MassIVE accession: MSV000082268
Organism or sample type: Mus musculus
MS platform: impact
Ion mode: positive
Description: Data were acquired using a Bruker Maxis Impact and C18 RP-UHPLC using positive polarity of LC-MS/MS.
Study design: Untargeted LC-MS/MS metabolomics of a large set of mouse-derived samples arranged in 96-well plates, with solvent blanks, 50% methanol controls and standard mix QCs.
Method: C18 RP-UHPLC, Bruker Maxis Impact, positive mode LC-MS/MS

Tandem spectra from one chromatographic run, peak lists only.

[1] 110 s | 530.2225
#m/z;Relative
530.2232;100
512.2103;8
501.2274;4
500.2139;10
296.1209;8

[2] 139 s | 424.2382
#m/z;Relative
300.1940;5
240.1334;7
239.1519;11
197.1273;7
181.0976;11
169.1328;15
147.0437;8
137.0788;12
136.0755;100
129.1017;19
129.0667;7
119.0495;11
91.0542;9
84.0820;5

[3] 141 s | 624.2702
#m/z;Relative
622.0289;98
540.0063;11
437.2028;7
350.1348;5
275.1430;14
274.1401;100
256.1295;5
187.0715;8
185.0922;23
177.0869;15
159.0761;7
157.0972;11
137.0788;6
136.0755;60

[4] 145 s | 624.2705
#m/z;Relative
622.0285;100
558.0181;5
540.0058;11
477.9902;4
437.2033;3
275.1430;5
274.1399;43
187.0714;4
185.0921;12
177.0874;8
159.0768;3
157.0974;5
137.0791;2
136.0756;29

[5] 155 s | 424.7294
#m/z;Relative
292.1290;5
286.1755;11
254.1499;11
226.1185;6
197.1281;9
195.0773;5
181.0973;12
169.1332;19
147.0431;10
137.0787;10
136.0752;100
129.1017;29
119.0490;10
91.0544;8

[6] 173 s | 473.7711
#m/z;Relative
399.2595;9
292.1281;7
268.1669;7
240.1340;11
239.1500;9
197.1281;12
181.0968;18
169.1332;19
147.0436;8
137.0784;9
136.0751;100
132.1019;10
129.1016;22
119.0495;7

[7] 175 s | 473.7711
#m/z;Relative
399.2597;7
292.1290;9
268.1659;7
240.1354;11
239.1510;8
197.1281;10
181.0968;18
169.1331;18
147.0433;8
137.0778;8
136.0751;100
132.1012;9
129.1016;22
119.0489;6

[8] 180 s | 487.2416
#m/z;Relative
407.1917;11
390.1643;11
292.1284;13
240.1340;7
239.1497;6
226.1178;10
182.0806;6
181.0968;13
147.0436;10
137.0786;9
136.0751;100
129.1016;13
120.0802;6
119.0482;8

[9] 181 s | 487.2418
#m/z;Relative
407.1920;9
390.1653;10
293.1152;7
292.1289;13
240.1347;7
239.1506;7
226.1185;13
181.0967;14
147.0434;10
137.0784;10
136.0749;100
129.1014;14
120.0806;6
119.0488;10

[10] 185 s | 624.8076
#m/z;Relative
623.0296;18
622.0270;100
596.3389;3
558.0157;4
540.0048;13
477.9881;5
475.9914;3
393.9706;3
285.1552;3
204.1049;3
203.1025;32
143.1175;4
136.0744;6
70.0653;3

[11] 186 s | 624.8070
#m/z;Relative
623.0300;17
622.0273;100
558.0154;4
541.0061;2
540.0035;12
477.9896;5
475.9925;3
455.9853;2
393.9688;3
203.1022;9

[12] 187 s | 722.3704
#m/z;Relative
722.3705;31
576.2999;17
463.2175;15
419.2649;14
389.2024;14
373.2050;13
335.1792;17
334.1756;70
276.1186;18
258.1089;34
249.1568;11
241.0826;12
147.0750;27
136.0753;100

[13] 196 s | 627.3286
#m/z;Relative
627.3316;23
624.0316;16
623.3129;15
495.2189;21
440.7314;25
424.1863;45
261.1226;82
258.1442;40
233.1278;100
211.1442;38
200.1376;18
183.1482;35
136.0744;50
129.1013;40

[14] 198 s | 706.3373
#m/z;Relative
660.3317;5
497.2702;9
369.2125;6
351.2016;5
274.1394;5
268.1653;5
263.1385;7
235.1434;18
211.1430;5
204.1048;10
203.1021;100
183.1489;8
136.0749;24
70.0653;6

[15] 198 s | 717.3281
#m/z;Relative
587.2672;18
586.7628;58
586.2633;85
274.1391;6
263.1373;23
236.1449;13
235.1431;80
211.1437;15
204.1051;11
203.1017;100
183.1483;36
137.0780;8
136.0747;88
70.0654;7

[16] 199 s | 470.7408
#m/z;Relative
369.2130;5
351.2011;11
293.1125;9
292.1284;5
268.1642;15
247.1073;8
235.1429;21
211.1432;14
183.1483;32
182.0802;14
165.0540;14
137.0780;8
136.0747;100
70.0648;5

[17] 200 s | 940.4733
#m/z;Relative
940.4734;37
759.3999;5
680.3479;9
679.3456;38
678.3423;100
660.3314;9
497.2693;11
369.2119;11
351.2002;5
310.1389;6
268.1637;6
263.1378;6
211.1434;6
183.1479;6

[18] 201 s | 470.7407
#m/z;Relative
369.2119;5
351.2021;6
293.1119;7
268.1643;12
247.1073;7
235.1429;19
211.1430;14
183.1490;30
182.0802;14
165.0540;11
141.0655;5
137.0780;9
136.0748;100
101.0705;4

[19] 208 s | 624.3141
#m/z;Relative
622.0255;100
558.0137;4
540.0035;11
477.9877;5
475.9926;2
393.9681;2
245.0756;2

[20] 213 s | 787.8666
#m/z;Relative
660.3330;4
497.2699;6
426.2008;10
369.2123;4
328.1362;8
327.1322;39
300.1411;6
299.1375;34
274.1388;7
268.1647;4
204.1045;11
203.1016;100
183.1479;5
136.0749;19

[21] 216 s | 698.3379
#m/z;Relative
660.3306;8
596.3362;18
497.2681;12
351.1725;23
350.1689;100
332.1599;10
253.1170;29
197.1267;11
185.0906;40
166.0852;22
157.0960;23
136.0745;13
120.0792;20
70.0652;12

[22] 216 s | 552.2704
#m/z;Relative
351.2005;13
327.1321;26
300.1411;10
299.1368;52
293.1119;15
292.1277;12
268.1640;16
247.1052;8
211.1432;12
183.1478;24
182.0800;18
165.0533;14
137.0779;9
136.0744;100

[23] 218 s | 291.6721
#m/z;Relative
270.1870;4
259.1542;8
253.1653;34
211.1432;6
194.1161;9
185.1021;13
166.0851;4
121.0821;8
120.0796;100
115.0849;4
112.0866;10
103.0533;11
86.0956;5
70.0657;4

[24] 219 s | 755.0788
#m/z;Relative
589.3019;8
588.2993;37
491.2467;8
387.2377;5
345.1835;13
344.1801;100
268.1640;10
245.1264;12
227.1016;22
217.1330;15
199.1066;7
197.1272;6
185.1638;5
169.1326;8

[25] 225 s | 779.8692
#m/z;Relative
660.3317;8
497.2695;12
421.2048;8
369.2117;8
351.1727;22
350.1693;100
263.1375;13
253.1169;18
235.1429;26
185.0908;25
183.1484;9
166.0853;11
157.0963;13
136.0746;22

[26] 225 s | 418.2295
#m/z;Relative
334.1743;12
249.1575;4
243.1335;13
242.1483;6
221.0920;4
215.1368;3
197.1268;14
193.0959;9
171.1104;5
137.0769;9
136.0746;100
132.0997;8
86.0954;10
84.0432;12

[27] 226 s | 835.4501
#m/z;Relative
835.4506;96
704.3564;30
576.2992;46
522.2614;29
521.2579;28
463.2183;30
419.2627;33
389.1999;25
371.1912;33
334.1741;100
260.1582;38
243.1322;54
227.1014;41
136.0740;93

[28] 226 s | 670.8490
#m/z;Relative
540.2859;25
539.7863;26
470.2318;26
417.7249;57
358.1956;30
337.2212;16
263.1373;32
252.1064;17
245.1272;46
235.1414;70
227.1029;21
217.1327;89
136.0740;100
120.0783;25

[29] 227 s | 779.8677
#m/z;Relative
660.3303;9
497.2669;14
369.2100;10
351.1720;21
350.1682;100
263.1368;13
253.1161;20
235.1422;27
185.0904;28
183.1479;11
166.0846;12
157.0959;15
136.0742;25
120.0795;9

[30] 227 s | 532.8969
#m/z;Relative
458.1819;6
457.6778;10
435.6655;7
421.6863;6
400.1749;5
399.6735;9
377.6602;5
236.1449;4
235.1420;23
183.1482;8
137.0773;9
136.0741;100
120.0796;10
70.0641;5

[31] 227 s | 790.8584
#m/z;Relative
661.2975;10
660.7972;35
660.2960;79
659.7939;100
351.1711;13
350.1680;70
263.1364;30
253.1154;10
236.1463;12
235.1421;79
211.1431;18
185.0905;20
183.1475;41
136.0744;69

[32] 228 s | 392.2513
#m/z;Relative
261.1572;4
245.1842;9
234.1660;4
233.1630;31
199.1787;6
132.1005;2
121.0826;9
120.0795;100
103.0524;2
86.0956;22

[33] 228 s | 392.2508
#m/z;Relative
261.1568;2
245.1837;6
234.1655;3
233.1625;20
121.0825;8
120.0793;100
103.0528;2
86.0956;16

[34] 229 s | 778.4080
#m/z;Relative
778.4084;44
769.4271;22
568.8315;17
568.3294;31
421.1677;56
350.1681;21
293.1295;16
292.1265;100
275.1003;21
258.1061;16
197.1268;24
181.0956;52
169.1317;24
136.0741;89

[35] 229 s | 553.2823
#m/z;Relative
504.2139;21
470.2318;29
359.2018;22
357.1485;39
342.1752;21
261.1217;27
243.1051;39
233.1268;53
229.0911;18
228.1328;30
136.0735;49
120.0788;31
116.0691;100
86.0952;20

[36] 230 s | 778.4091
#m/z;Relative
778.4089;38
769.4277;22
568.8298;17
568.3279;22
422.1715;12
421.1685;54
293.1294;18
292.1268;100
275.1003;19
258.1054;16
197.1267;25
181.0955;52
169.1320;29
136.0744;88

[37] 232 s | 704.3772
#m/z;Relative
569.3337;19
568.8306;58
568.3279;63
469.2268;21
370.1551;15
310.2110;24
273.1052;54
255.0952;28
245.1104;65
227.0993;25
197.1261;74
169.1316;100
116.0690;29
70.0647;14

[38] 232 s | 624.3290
#m/z;Relative
622.0226;100
558.0102;3
540.0005;12
477.9840;4
475.9886;2
393.9670;3
217.0799;3
116.0686;3

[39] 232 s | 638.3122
#m/z;Relative
638.3116;50
491.2478;31
473.2385;29
445.2385;24
375.1705;16
374.1665;65
326.1695;45
265.1529;16
245.1263;49
227.1003;100
217.1317;44
201.1211;17
199.1055;23
120.0787;25

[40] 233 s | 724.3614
#m/z;Relative
570.2846;18
543.2462;18
542.7441;31
475.2136;23
327.1689;18
326.1679;67
233.1476;100
216.0959;18
215.1371;22
197.1263;47
187.1423;19
169.1318;53
132.0999;17
86.0956;19

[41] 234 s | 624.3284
#m/z;Relative
622.0220;100
607.3133;3
558.0112;4
540.0007;11
494.2297;3
477.9852;4
365.1890;3
251.1482;3
217.0801;10
189.0851;6
183.1472;3
171.0744;3
116.0690;12
110.0695;5

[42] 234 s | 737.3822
#m/z;Relative
737.3820;14
730.3987;27
729.3962;67
672.3737;22
520.3046;20
519.8027;31
436.1664;29
308.1284;12
307.1257;65
280.1354;18
279.1312;100
197.1264;28
169.1316;43
136.0738;37

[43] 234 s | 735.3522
#m/z;Relative
730.3981;27
729.3947;63
672.3738;20
520.3066;17
519.8036;29
436.1671;31
307.1258;72
280.1343;13
279.1316;100
273.1047;13
197.1270;35
169.1316;40
136.0735;37
116.0696;11

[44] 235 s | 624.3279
#m/z;Relative
622.0217;100
558.0106;4
540.0001;12
494.2303;5
477.9827;5
365.1888;4
251.1467;4
217.0796;17
211.1422;4
189.0850;10
183.1475;5
171.0741;6
116.0691;18
110.0697;10

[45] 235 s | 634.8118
#m/z;Relative
617.2971;9
600.2701;6
504.2156;6
470.2313;8
359.2000;7
357.1464;11
342.1742;7
280.1342;15
279.1308;100
243.1051;9
233.1256;11
228.1323;7
136.0736;10
70.0638;9

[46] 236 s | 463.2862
#m/z;Relative
261.1574;3
246.1863;3
245.1833;18
233.1621;10
220.1133;5
219.1102;33
192.1189;11
191.1156;85
132.0995;3
121.0824;9
120.0791;100
86.0953;21

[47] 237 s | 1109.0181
#m/z;Relative
1109.0181;100
952.4507;11
951.9489;26
951.4478;44
950.9462;46
845.9013;10
845.3997;12
527.2399;9
422.2351;10
416.2322;20
415.2291;79
212.1005;32
211.1416;19
183.1472;12

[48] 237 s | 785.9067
#m/z;Relative
785.9066;26
769.4248;22
568.8305;23
568.3278;40
436.1662;37
310.2074;13
308.1292;13
307.1255;80
280.1349;16
279.1309;100
197.1260;29
169.1316;37
136.0739;30
116.0687;18

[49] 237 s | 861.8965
#m/z;Relative
497.2657;10
426.1971;16
421.2036;9
351.1699;21
350.1671;100
328.1330;11
327.1307;52
300.1386;9
299.1360;41
253.1147;16
185.0897;25
166.0845;7
157.0948;11
136.0740;19

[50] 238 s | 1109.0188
#m/z;Relative
1109.0187;79
952.4505;11
951.9494;23
951.4487;40
950.9473;42
845.4020;12
527.2400;12
422.2353;13
416.2332;24
415.2298;100
316.1475;12
212.1007;45
211.1418;27
183.1473;19

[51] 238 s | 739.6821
#m/z;Relative
422.2362;9
415.2293;25
318.1793;12
212.1011;46
211.1416;19
205.0946;45
203.0644;12
189.0727;16
188.0686;100
184.1052;13
183.1468;38
159.0887;13
146.0584;10
86.0953;14

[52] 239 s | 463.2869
#m/z;Relative
251.1454;5
245.1846;19
233.1641;9
223.1501;7
219.1107;38
192.1189;12
192.1005;13
191.1157;90
132.1006;5
130.0467;6
121.0823;9
120.0786;100
110.0688;6
86.0952;30

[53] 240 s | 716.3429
#m/z;Relative
617.2968;30
504.2148;16
470.2284;21
443.1947;24
442.1924;84
359.2001;14
357.1489;20
345.1416;41
261.1205;66
243.1059;15
234.1291;16
233.1259;100
228.1323;15
136.0741;58

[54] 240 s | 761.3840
#m/z;Relative
748.3632;51
747.8608;44
682.3427;56
673.3340;52
640.3593;57
485.2347;57
410.1983;56
392.1872;100
380.1682;53
323.1685;71
295.1365;47
269.1034;49
159.1111;42
120.0791;48

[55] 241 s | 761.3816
#m/z;Relative
748.3600;41
682.8416;41
682.3411;44
673.3311;42
640.3556;40
485.2326;45
410.1976;46
397.1594;43
392.1856;100
380.1666;58
323.1668;79
295.1367;46
269.1039;45
120.0785;45

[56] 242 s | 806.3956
#m/z;Relative
806.3959;100
641.3200;24
638.3102;15
542.2526;17
492.2455;28
491.2432;100
374.1649;13
326.1667;56
316.1608;18
265.1503;14
227.0997;72
199.1040;14
169.0943;36
141.0998;17

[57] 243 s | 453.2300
#m/z;Relative
344.1731;18
318.1744;14
247.1369;36
245.1225;29
227.0965;18
219.1431;45
217.1283;50
199.1019;20
169.0920;25
141.0985;15
121.0805;12
120.0774;100
72.0789;12
70.0629;14

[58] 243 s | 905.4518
#m/z;Relative
905.4525;30
659.3226;19
589.2899;22
588.2866;60
562.2884;13
491.2380;10
345.1762;18
344.1729;100
318.1723;9
316.1577;10
247.1358;9
245.1215;11
227.0965;18
217.1270;12

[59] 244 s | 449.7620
#m/z;Relative
342.1711;39
245.1221;42
219.1430;22
217.1279;50
199.1413;35
199.0993;13
195.1075;26
171.1443;57
169.0928;14
147.0712;55
130.0466;59
126.0507;14
120.0773;100
70.0635;19

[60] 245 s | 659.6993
#m/z;Relative
595.8345;22
539.2964;27
496.7759;18
496.2746;32
440.2318;30
439.7333;45
315.1358;22
231.1627;23
200.1335;33
159.0865;100
130.0610;35
129.0975;86
101.0683;26
86.0939;23

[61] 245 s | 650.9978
#m/z;Relative
326.1615;21
248.1391;10
247.1363;41
245.1194;15
227.0961;37
220.1461;11
219.1423;88
217.1268;41
199.1002;21
169.0922;22
141.0966;23
129.0989;10
120.0764;100
70.0624;10

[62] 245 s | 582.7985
#m/z;Relative
581.2802;22
494.2195;36
478.2611;15
466.2253;20
365.1794;37
343.1501;20
251.1442;34
243.1621;100
217.0758;88
189.0807;56
183.1419;18
171.0698;36
129.0609;20
110.0683;77

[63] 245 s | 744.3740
#m/z;Relative
687.3797;12
686.3760;23
527.3040;19
526.7987;30
436.1586;25
310.2035;11
308.1220;15
307.1194;76
280.1299;17
279.1248;100
273.1010;13
197.1232;28
169.1280;36
136.0707;42

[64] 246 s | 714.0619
#m/z;Relative
677.8741;29
677.3731;40
621.3344;33
620.8300;42
439.7398;18
315.1408;24
298.1136;21
231.1660;24
200.1353;33
159.0885;100
136.0732;25
130.0621;37
129.0999;88
101.0691;21

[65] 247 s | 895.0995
#m/z;Relative
891.9886;20
882.9161;18
686.3132;18
641.3566;34
640.3545;100
543.3046;18
491.2517;31
410.1969;41
395.2208;24
392.1860;65
323.1656;47
295.1345;21
226.1144;18
120.0778;20

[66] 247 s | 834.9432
#m/z;Relative
834.9431;64
730.3640;15
625.3658;24
624.8653;30
422.1675;16
421.1646;65
293.1267;18
292.1243;100
275.0984;20
229.1504;71
197.1251;19
181.0939;46
169.1307;20
136.0729;70

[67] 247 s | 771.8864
#m/z;Relative
659.2643;24
546.2321;30
545.2242;100
448.1752;19
399.1608;56
284.1337;35
262.0986;65
256.1391;49
249.1560;22
245.0751;20
159.0891;29
147.0745;36
136.0725;28
130.0470;26

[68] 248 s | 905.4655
#m/z;Relative
905.4658;49
740.3887;16
737.3677;8
736.3654;34
735.3622;73
570.2857;16
492.2480;28
491.2446;100
471.2188;15
326.1677;35
268.1628;13
245.1258;14
227.1002;30
217.1313;13

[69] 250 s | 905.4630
#m/z;Relative
905.4623;38
740.3863;14
736.3632;29
735.3595;67
570.2846;16
492.2458;28
491.2428;100
471.2169;16
326.1662;39
268.1617;14
265.1506;8
245.1249;15
227.0993;35
217.1303;15

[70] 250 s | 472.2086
#m/z;Relative
472.2078;10
399.1759;10
398.6776;10
349.1426;12
340.1358;12
326.1398;100
317.1357;19
285.1205;10
245.1841;18
227.1723;48
200.1808;14
199.1766;96
120.0793;30
86.0949;54

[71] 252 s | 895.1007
#m/z;Relative
685.8131;17
641.3581;32
640.3548;100
543.3054;18
491.2517;32
410.1962;38
395.2208;25
393.1893;18
392.1858;64
323.1659;50
295.1380;17
226.1151;18
159.1108;19
120.0778;19

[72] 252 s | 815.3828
#m/z;Relative
815.3796;9
650.3070;10
537.2222;10
506.2613;30
505.2579;100
487.2467;10
340.1810;56
311.1355;13
283.1387;20
279.1663;15
228.1011;11
227.0988;98
199.1050;23
136.0725;10

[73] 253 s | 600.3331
#m/z;Relative
591.3008;15
568.3181;13
533.7920;10
478.2200;15
339.1978;25
211.1402;14
183.1451;35
137.0766;10
136.0727;100
132.0990;22
129.0992;24
120.0786;49
101.0693;11
86.0944;21

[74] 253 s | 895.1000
#m/z;Relative
686.3129;17
685.8112;26
641.3586;27
640.3552;100
543.3015;17
526.2606;20
491.2510;33
410.1980;45
395.2211;20
392.1864;65
323.1666;48
295.1357;17
226.1150;19
187.1045;19

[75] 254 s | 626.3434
#m/z;Relative
624.0215;26
623.0209;100
622.0132;5
583.3094;5
540.9986;11
539.9993;4
478.9867;4
455.2517;4
227.0986;5
199.1036;4
171.1449;3
150.0562;5
136.0735;5
120.0782;5

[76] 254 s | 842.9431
#m/z;Relative
842.9426;41
625.3644;31
624.8644;39
436.1631;43
310.2072;16
308.1259;15
307.1225;90
280.1314;13
279.1287;100
273.1022;14
229.1504;72
197.1249;31
169.1299;36
136.0726;34

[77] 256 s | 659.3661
#m/z;Relative
515.2160;97
386.1758;56
380.1497;75
369.1504;68
352.1533;28
251.1099;100
231.1660;98
223.1164;42
183.1449;31
178.0954;73
136.0722;44
112.0847;63
86.0945;68
70.0638;38

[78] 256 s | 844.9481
#m/z;Relative
844.9474;35
809.3655;42
671.8608;41
615.8200;35
615.3205;56
557.3197;97
452.2784;41
347.1868;47
242.1454;52
234.1042;100
217.0786;95
216.0938;68
211.1408;49
183.1458;37

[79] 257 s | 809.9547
#m/z;Relative
809.9521;97
801.4491;62
800.9469;69
681.9083;87
681.4041;77
437.1964;45
342.2323;62
258.1038;80
240.0929;60
230.1090;74
212.0990;37
197.1242;77
183.1459;41
169.1309;100

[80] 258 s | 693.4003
#m/z;Relative
594.2958;19
593.2936;51
565.3038;28
507.7855;18
507.2845;37
470.2903;33
343.1556;26
260.1566;66
211.1410;30
187.1405;45
183.1472;26
147.0737;100
130.0477;45
110.0696;20

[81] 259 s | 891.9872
#m/z;Relative
891.9878;100
730.3642;18
681.9083;25
681.4069;32
617.2827;15
421.1653;65
342.2333;37
292.1248;89
275.0982;15
211.1409;16
197.1253;18
181.0944;35
169.1309;17
136.0733;52

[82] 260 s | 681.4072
#m/z;Relative
681.4075;32
615.8627;8
559.3196;9
510.7943;10
367.2281;8
342.2336;18
310.2068;12
211.1410;11
198.1285;8
197.1254;69
183.1463;18
170.1342;9
169.1308;100
70.0642;9

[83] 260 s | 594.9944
#m/z;Relative
421.1656;24
293.1284;11
292.1249;54
275.0984;16
258.1047;9
197.1256;17
183.1465;20
181.0948;54
169.1302;26
137.0764;9
136.0729;100
132.0996;16
86.0950;14
70.0644;13

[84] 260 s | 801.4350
#m/z;Relative
672.3615;16
671.8622;18
615.8207;24
615.3199;29
566.7949;16
471.2924;20
470.2899;78
324.2234;23
260.1563;91
217.0781;20
211.1411;39
183.1462;28
147.0736;100
130.0473;33

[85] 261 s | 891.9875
#m/z;Relative
891.9871;75
730.3656;17
681.9095;23
681.4085;30
421.1654;67
342.2338;39
292.1248;100
275.0985;18
258.1051;16
211.1412;18
197.1256;22
181.0943;40
169.1312;23
136.0733;65

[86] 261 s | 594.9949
#m/z;Relative
421.1642;19
293.1280;11
292.1246;53
275.0974;13
264.1299;9
258.1034;9
197.1260;14
183.1462;22
181.0942;50
169.1314;26
136.0730;100
132.1001;16
86.0952;17
70.0636;14

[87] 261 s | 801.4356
#m/z;Relative
672.3601;15
671.8616;17
615.8208;19
615.3197;26
566.7925;12
471.2923;16
470.2899;71
324.2238;24
260.1566;92
217.0788;24
211.1414;40
183.1466;29
147.0738;100
130.0473;39

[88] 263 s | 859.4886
#m/z;Relative
859.4881;95
850.9852;48
850.4840;54
731.4394;44
730.9394;58
441.3009;44
437.1968;45
258.1047;100
240.0943;45
231.1675;44
230.1098;90
211.1404;40
197.1254;55
169.1311;82

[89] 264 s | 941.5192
#m/z;Relative
941.5192;100
882.9805;14
882.4792;13
826.4398;16
825.9382;16
731.4406;16
730.9394;19
730.3635;17
441.2995;22
421.1647;51
292.1242;62
231.1663;12
181.0939;22
136.0729;35

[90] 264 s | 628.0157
#m/z;Relative
421.1646;36
293.1273;13
292.1238;74
275.0979;20
264.1292;11
258.1038;14
231.1663;38
197.1252;22
183.1458;13
181.0938;53
169.1307;24
136.0728;100
86.0948;29
70.0638;12

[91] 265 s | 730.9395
#m/z;Relative
730.9387;48
672.9021;17
672.4009;20
616.3615;27
615.8604;36
559.8210;23
559.3193;33
511.2949;19
510.7948;28
310.2072;19
231.1661;24
211.1406;16
197.1249;79
169.1307;100
